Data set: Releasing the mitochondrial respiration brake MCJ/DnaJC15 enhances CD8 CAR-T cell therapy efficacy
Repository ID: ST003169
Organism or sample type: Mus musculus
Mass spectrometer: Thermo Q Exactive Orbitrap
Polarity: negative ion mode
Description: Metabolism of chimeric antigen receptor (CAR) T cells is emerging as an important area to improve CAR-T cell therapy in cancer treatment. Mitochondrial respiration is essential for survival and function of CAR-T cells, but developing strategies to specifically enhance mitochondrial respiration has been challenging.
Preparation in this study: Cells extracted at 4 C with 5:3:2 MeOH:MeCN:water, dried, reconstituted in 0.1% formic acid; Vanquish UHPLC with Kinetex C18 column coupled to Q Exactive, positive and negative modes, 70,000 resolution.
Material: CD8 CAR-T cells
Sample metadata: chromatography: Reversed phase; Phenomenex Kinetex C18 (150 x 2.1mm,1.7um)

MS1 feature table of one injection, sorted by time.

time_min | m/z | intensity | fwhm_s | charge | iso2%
1.97 | 369.192 | 1.2e5 | 10 | - | -
1.97 | 491.250 | 1.0e5 | 4 | - | -
1.97 | 710.425 | 9.0e4 | 2 | - | -
1.97 | 415.270 | 8.7e4 | 3 | - | -
1.97 | 646.373 | 8.4e4 | 3 | - | -
1.98 | 405.213 | 3.0e5 | 15 | - | -
1.98 | 419.192 | 2.8e5 | 11 | - | -
1.98 | 753.384 | 2.3e5 | 3 | - | -
1.98 | 415.197 | 2.2e5 | 14 | - | -
1.98 | 352.202 | 2.2e5 | 4 | - | -
1.98 | 308.198 | 2.1e5 | 3 | - | -
1.98 | 844.535 | 1.9e5 | 14 | - | -
1.98 | 355.176 | 1.8e5 | 9 | - | -
1.98 | 418.215 | 1.7e5 | 3 | - | -
1.98 | 347.207 | 1.6e5 | 7 | - | -
1.98 | 413.218 | 1.6e5 | 8 | - | -
1.98 | 762.585 | 1.4e5 | 12 | - | -
1.98 | 503.250 | 1.3e5 | 7 | - | -
1.98 | 559.313 | 1.3e5 | 2 | - | -
1.98 | 235.134 | 1.2e5 | 5 | - | -
1.98 | 642.363 | 1.2e5 | 4 | - | -
1.98 | 405.249 | 1.1e5 | 4 | - | -
1.98 | 666.399 | 5.6e5 | 15 | 1 | -
1.98 | 321.211 | 5.0e5 | 2 | - | -
1.98 | 359.207 | 3.9e5 | 6 | - | -
1.98 | 329.197 | 3.3e5 | 4 | - | -
1.98 | 353.215 | 3.3e5 | 3 | - | -
1.98 | 694.394 | 3.0e5 | 14 | - | -
1.98 | 708.410 | 2.5e5 | 14 | - | -
1.98 | 459.224 | 2.0e5 | 8 | - | -
1.98 | 744.446 | 1.7e5 | 10 | - | -
1.98 | 429.250 | 1.4e5 | 17 | - | -
1.98 | 475.219 | 1.3e5 | 12 | - | -
1.98 | 608.357 | 1.3e5 | 10 | - | -
1.98 | 648.352 | 1.2e5 | 2 | - | -
1.98 | 622.373 | 1.1e5 | 10 | - | -
1.98 | 769.378 | 9.8e4 | 4 | - | -
1.99 | 299.186 | 6.0e5 | 3 | - | -
1.99 | 231.124 | 4.0e5 | 3 | - | -
1.99 | 255.160 | 3.9e5 | 5 | - | -
